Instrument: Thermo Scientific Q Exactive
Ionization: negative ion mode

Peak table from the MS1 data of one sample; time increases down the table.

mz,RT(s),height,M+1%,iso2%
119.017,953,1.1e6,-,-
97.006,953,3.7e5,-,-
125.900,954,2.1e5,-,-
119.017,956,1.1e6,-,-
96.933,956,3.6e5,-,-
74.025,957,3.5e5,-,-
96.939,958,1.0e6,-,-
292.924,958,1.3e6,-,-
105.038,958,8.7e5,-,-
97.000,958,1.0e6,-,-
97.006,958,3.6e5,-,-
122.033,959,2.1e5,13,-
96.933,960,3.5e5,-,-
96.999,960,3.8e5,-,-
96.939,960,1.0e6,-,-
98.972,960,3.6e5,-,-
390.901,960,2.1e5,-,-
97.006,961,2.9e5,-,-
97.001,961,9.3e5,-,-
96.933,961,3.6e5,-,-
101.024,962,5.8e5,-,-
96.939,963,1.0e6,-,-
147.030,963,3.8e5,-,-
412.883,963,3.4e5,-,-
122.033,963,2.3e5,10,-
74.025,963,3.7e5,-,-
97.006,964,3.5e5,-,-
96.932,964,2.3e5,-,-
106.041,964,3.6e5,-,-
96.939,965,1.0e6,-,-
96.933,965,3.6e5,-,-
75.009,966,1.1e6,-,-
97.007,966,2.9e5,-,-
122.033,968,2.4e5,-,-
96.940,968,9.4e5,-,-
87.009,968,6.5e5,-,-
97.006,968,3.4e5,-,-
97.000,969,9.9e5,-,-
96.939,969,9.9e5,-,-
147.030,969,3.2e5,-,-
74.025,970,3.6e5,-,-
115.040,970,1.0e6,-,-
334.880,970,3.3e5,-,-
96.933,970,3.3e5,-,-
96.934,972,3.3e5,-,-
122.033,972,2.1e5,-,-
97.002,972,2.0e5,-,-
96.939,973,9.3e5,-,-
96.932,975,2.4e5,-,-
96.933,977,3.3e5,-,-
97.000,977,9.0e5,-,-
96.941,978,2.2e5,-,-
96.940,980,6.6e5,-,-
222.135,980,3.9e5,-,-
96.939,981,8.5e5,-,-
115.077,982,2.8e5,9,-
103.040,984,3.2e5,-,-
97.000,984,8.0e5,-,-
74.025,984,3.3e5,-,-
119.017,986,1.3e6,-,-
96.939,986,5.5e5,-,-
76.970,986,2.6e5,-,-
96.939,987,7.8e5,-,-
119.017,988,1.3e6,-,-
96.940,988,7.0e5,-,-
97.006,988,2.6e5,-,-
97.000,988,7.6e5,-,-
96.939,990,7.3e5,-,-
96.933,991,2.4e5,-,-
74.025,991,3.4e5,7,-
119.017,993,1.3e6,-,-
97.000,993,7.0e5,-,-
97.000,994,6.9e5,-,-
97.006,995,2.4e5,-,-
97.000,996,6.9e5,-,-
96.939,997,6.8e5,-,-
96.933,998,2.2e5,-,-
96.939,998,6.4e5,-,-
74.025,998,3.3e5,-,-
254.914,999,9.6e5,-,-
314.881,999,3.0e5,-,-
252.924,999,2.8e5,-,-
97.006,999,2.3e5,-,-
96.933,1000,2.3e5,-,-
96.940,1001,5.9e5,-,-
274.873,1001,4.1e5,-,-
156.005,1002,3.1e5,-,-
119.017,1002,1.4e6,-,-
97.000,1002,6.1e5,-,-
76.970,1003,3.1e5,-,-
272.884,1003,2.9e5,-,-
97.007,1004,2.1e5,-,-
96.934,1004,2.0e5,-,-
96.940,1005,6.2e5,-,-
156.001,1005,7.0e5,-,-
194.906,1005,1.4e6,-,-
97.000,1006,6.1e5,-,-
195.906,1006,2.4e5,-,-
97.006,1007,2.1e5,-,-
156.998,1008,5.0e5,-,-
95.980,1008,3.9e5,-,-
157.006,1008,2.0e5,-,-
119.017,1008,1.4e6,-,-
120.035,1008,4.5e5,-,-
140.963,1009,4.3e5,-,-
235.954,1009,2.7e5,-,-
96.940,1009,5.2e5,-,-
122.033,1009,2.4e5,-,-
74.025,1010,3.0e5,-,-
100.986,1010,3.7e5,-,-
116.973,1010,2.0e5,-,-
106.041,1011,7.1e5,-,-
141.080,1011,4.8e5,-,-
140.952,1011,4.3e5,-,-
96.939,1011,5.0e5,-,-
119.017,1013,1.3e6,-,-
140.951,1013,4.4e5,-,-
97.000,1013,4.4e5,-,-
100.986,1014,7.3e5,-,-
162.960,1014,6.4e5,-,-
140.966,1014,1.4e6,5,-
74.025,1014,3.2e5,-,-
179.976,1014,3.0e5,-,-
276.950,1014,4.0e5,-,-
228.932,1014,2.6e5,-,-
196.983,1015,4.0e5,-,-
188.939,1015,2.9e5,-,-
144.975,1015,4.6e5,-,-
126.905,1015,1.6e6,-,-
220.945,1015,4.4e5,-,-
116.973,1016,1.1e6,-,-
158.939,1016,2.6e5,-,-
106.041,1016,1.4e6,-,-
116.929,1016,1.4e6,-,-
270.943,1016,8.5e5,-,-
240.947,1016,4.1e5,-,-
310.935,1016,3.1e5,-,-
368.919,1016,2.2e5,-,-
298.932,1016,7.8e5,-,-
258.987,1016,6.4e5,-,-
120.038,1016,5.5e5,-,-
176.984,1017,1.6e6,-,-
154.947,1017,3.0e5,-,-
384.951,1017,2.8e5,-,-
145.971,1017,2.8e5,-,-
97.001,1017,2.6e5,-,-
358.953,1017,2.2e5,-,-
392.938,1017,2.0e5,-,-
262.955,1017,1.1e6,-,-
156.998,1017,5.3e5,-,-
99.037,1017,2.9e5,-,-
227.087,1017,2.3e5,-,-
101.981,1017,7.8e5,-,-
304.940,1017,4.7e5,-,-
302.948,1017,3.8e5,-,-
74.025,1017,3.8e5,-,-
120.035,1018,5.3e5,-,-
83.025,1018,4.7e5,-,-
232.979,1018,4.2e5,-,-
172.958,1018,1.3e6,-,-
200.955,1018,8.5e5,-,-
402.917,1018,2.4e5,-,-
235.954,1018,2.0e5,-,-
173.957,1018,2.0e5,-,-
352.946,1018,9.6e5,-,-
466.954,1018,2.6e5,-,-
196.994,1019,3.6e5,-,-
134.048,1019,2.3e5,-,-
140.951,1020,1.4e6,-,-
434.949,1020,7.8e5,-,-
380.935,1020,5.4e5,-,-
261.979,1020,3.7e5,-,-
299.006,1020,2.4e5,-,-
136.991,1020,2.3e5,-,-
369.981,1020,2.1e5,-,-
344.959,1020,9.3e5,-,-
141.066,1020,3.2e5,-,-
556.944,1020,2.6e5,-,-
82.003,1020,4.7e5,-,-
180.977,1020,2.1e5,-,-
223.145,1021,3.4e5,-,-
557.953,1021,2.1e5,-,-
614.929,1021,2.0e5,-,-
223.129,1021,1.1e6,-,-
142.075,1021,3.9e5,-,-
181.089,1021,2.7e5,-,-
532.926,1021,2.0e5,-,-
122.022,1021,8.2e5,-,-
141.965,1021,4.0e5,-,-
227.005,1021,3.3e5,-,-
222.912,1022,8.3e5,-,-
468.946,1022,6.5e5,-,-
304.849,1022,5.1e5,-,-
295.089,1022,3.7e5,-,-
222.890,1022,3.3e5,-,-
381.010,1022,2.1e5,-,-
516.952,1022,8.5e5,7,-
386.943,1022,6.2e5,-,-
494.970,1022,5.4e5,-,-
283.961,1022,3.0e5,-,-
263.151,1022,2.5e5,-,-
305.198,1022,5.9e5,-,-
181.035,1022,3.4e5,-,-
222.915,1023,1.4e6,-,-
222.893,1023,5.0e5,-,-
141.966,1023,4.6e5,-,-
180.932,1023,2.9e5,-,-
106.041,1023,9.0e5,-,-
304.853,1023,8.8e5,-,-
166.984,1023,6.8e5,-,-
83.025,1023,5.7e5,-,-
386.781,1023,3.7e5,-,-
304.818,1023,2.9e5,-,-
262.875,1023,2.2e5,-,-
344.811,1023,2.0e5,-,-
197.049,1024,8.0e5,-,-
247.985,1024,6.2e5,-,-
223.149,1024,5.6e5,-,-
638.947,1024,4.4e5,-,-
99.038,1024,3.2e5,-,-
263.149,1024,2.5e5,-,-
138.988,1024,2.1e5,-,-
345.221,1024,2.1e5,-,-
340.990,1024,2.1e5,-,-
223.127,1024,1.6e6,5,-
213.086,1024,1.2e6,-,-
180.038,1024,5.0e5,-,-
387.269,1024,4.7e5,-,-
225.994,1024,4.5e5,-,-
120.017,1024,4.4e5,-,-
422.968,1024,2.7e5,-,-
137.028,1024,2.1e5,-,-
305.231,1024,3.5e5,-,-
412.967,1024,3.0e5,-,-
307.003,1024,2.0e5,-,-
183.014,1025,3.7e5,-,-
562.971,1025,3.1e5,-,-
544.941,1025,2.7e5,-,-
82.003,1025,4.8e5,-,-
330.989,1025,2.4e5,-,-
171.028,1025,2.3e5,-,-
742.957,1025,2.2e5,-,-
304.819,1025,4.3e5,-,-
98.975,1025,3.0e5,-,-
468.701,1025,2.8e5,-,-
331.000,1025,2.3e5,-,-
344.810,1025,2.3e5,-,-
459.095,1025,2.2e5,-,-
201.020,1025,2.2e5,-,-
304.852,1026,1.3e6,-,-
386.780,1026,6.6e5,-,-
329.988,1026,6.1e5,-,-
115.076,1026,5.1e5,-,-
262.877,1026,2.7e5,-,-
659.978,1026,2.4e5,-,-
520.973,1026,2.2e5,-,-
203.033,1026,2.0e5,-,-
639.956,1026,4.0e5,-,-
483.966,1026,3.8e5,-,-
733.938,1026,2.1e5,-,-
541.979,1026,3.4e5,-,-
548.957,1026,2.6e5,-,-
778.936,1026,2.4e5,-,-
628.965,1026,2.3e5,-,-
463.969,1027,4.9e5,-,-
598.955,1027,1.0e6,-,-
606.971,1027,4.4e5,-,-
265.075,1027,3.6e5,-,-
412.992,1027,3.1e5,-,-
720.950,1027,3.0e5,-,-
418.974,1027,2.4e5,-,-
626.945,1027,2.2e5,-,-
142.084,1027,2.1e5,-,-
802.954,1027,5.2e5,-,-
534.981,1027,3.0e5,-,-
292.011,1027,2.0e5,-,-
390.001,1028,4.2e5,-,-
451.987,1028,3.4e5,-,-
669.969,1028,3.1e5,-,-
226.028,1028,2.1e5,-,-
624.483,1028,4.9e5,-,-
616.996,1028,3.3e5,-,-
729.946,1028,2.7e5,-,-
292.003,1028,2.1e5,-,-
127.997,1029,1.5e6,-,-
504.971,1029,8.4e5,40,-
740.978,1029,7.6e5,-,-
845.962,1029,3.5e5,-,-
592.028,1029,3.4e5,-,-
688.975,1029,3.4e5,-,-
513.488,1029,2.8e5,-,-
345.220,1029,2.6e5,-,-
75.009,1029,8.9e5,-,-
554.991,1029,3.8e5,-,-
681.961,1029,3.3e5,-,-
509.988,1029,3.1e5,-,-
616.989,1029,3.1e5,-,-
636.465,1029,2.7e5,-,-
557.952,1029,2.4e5,-,-
606.943,1029,2.0e5,-,-
100.010,1029,5.9e5,-,-
688.945,1029,3.2e5,-,-
592.977,1029,2.6e5,-,-
142.321,1029,2.6e5,-,-
710.972,1029,2.5e5,-,-
694.952,1029,2.4e5,-,-
488.984,1029,2.2e5,-,-
658.976,1030,1.3e6,-,-
576.973,1030,6.3e5,-,-
494.995,1030,3.7e5,-,-
815.943,1030,2.7e5,-,-
619.021,1030,2.5e5,-,-
98.975,1030,2.4e5,-,-
386.741,1030,2.0e5,-,-
373.011,1030,9.2e5,-,-
778.992,1030,8.2e5,-,-
222.896,1030,5.3e5,-,-
595.492,1030,4.8e5,-,-
304.824,1030,4.6e5,-,-
594.962,1030,4.6e5,-,-
307.998,1030,4.0e5,-,-
524.967,1030,4.0e5,-,-
480.968,1030,3.3e5,-,-
493.492,1030,3.2e5,-,-
809.523,1030,3.1e5,-,-
755.976,1030,2.8e5,-,-
340.990,1030,2.6e5,-,-
142.322,1030,2.5e5,-,-
636.995,1030,2.5e5,-,-
788.490,1030,2.4e5,-,-
844.964,1030,1.1e6,-,-
545.973,1030,1.1e6,-,-
223.122,1030,3.9e5,-,-
305.186,1030,3.6e5,-,-
180.933,1030,3.1e5,-,-
248.997,1030,2.5e5,-,-
198.976,1031,4.0e5,-,-
904.984,1031,3.1e5,-,-
680.958,1031,1.6e6,-,-
411.992,1031,1.1e6,-,-
115.040,1031,7.9e5,-,-
139.730,1031,2.7e5,-,-
344.814,1031,2.4e5,-,-
511.026,1031,3.1e5,-,-
638.947,1032,3.8e5,-,-
586.975,1032,1.5e6,-,-
140.888,1032,8.2e5,-,-
803.962,1032,6.0e5,-,-
534.981,1032,3.8e5,-,-
631.968,1032,3.4e5,-,-
633.980,1032,2.5e5,-,-
615.955,1032,2.3e5,-,-
141.967,1032,5.6e5,-,-
884.957,1032,2.9e5,-,-
262.878,1032,2.3e5,-,-
386.789,1032,9.2e5,-,-
386.943,1032,4.6e5,-,-
763.963,1032,4.2e5,-,-
595.492,1032,4.0e5,-,-
451.988,1032,4.0e5,-,-
726.979,1032,2.6e5,-,-
677.962,1032,2.6e5,-,-
942.997,1032,2.6e5,-,-
223.147,1033,8.0e5,-,-
305.227,1033,7.2e5,-,-
387.317,1033,4.1e5,-,-
468.712,1033,4.0e5,-,-
685.977,1033,3.6e5,-,-
377.092,1033,3.3e5,-,-
587.978,1033,2.7e5,-,-
520.973,1033,2.7e5,-,-
171.028,1033,2.6e5,-,-
729.975,1033,2.6e5,-,-
632.952,1033,6.4e5,-,-
82.003,1033,6.2e5,-,-
822.980,1033,6.0e5,-,-
550.950,1033,5.9e5,-,-
429.024,1033,4.6e5,-,-
624.484,1033,4.3e5,-,-
870.494,1033,3.4e5,-,-
636.465,1033,3.3e5,-,-
878.961,1033,2.9e5,-,-
721.959,1033,4.8e5,-,-
434.948,1033,2.8e5,-,-
546.474,1034,4.6e5,-,-
565.970,1034,4.1e5,-,-
781.002,1034,3.1e5,-,-
97.027,1034,2.5e5,-,-
488.984,1034,2.4e5,-,-
118.970,1034,7.1e5,-,-
628.477,1034,6.8e5,-,-
603.973,1034,5.6e5,-,-
389.006,1034,4.5e5,-,-
592.976,1034,3.3e5,-,-
210.000,1034,3.0e5,-,-
99.038,1034,2.9e5,-,-
852.952,1034,2.7e5,-,-
486.983,1034,2.6e5,-,-
762.962,1034,1.4e6,-,-
222.893,1034,9.0e5,-,-
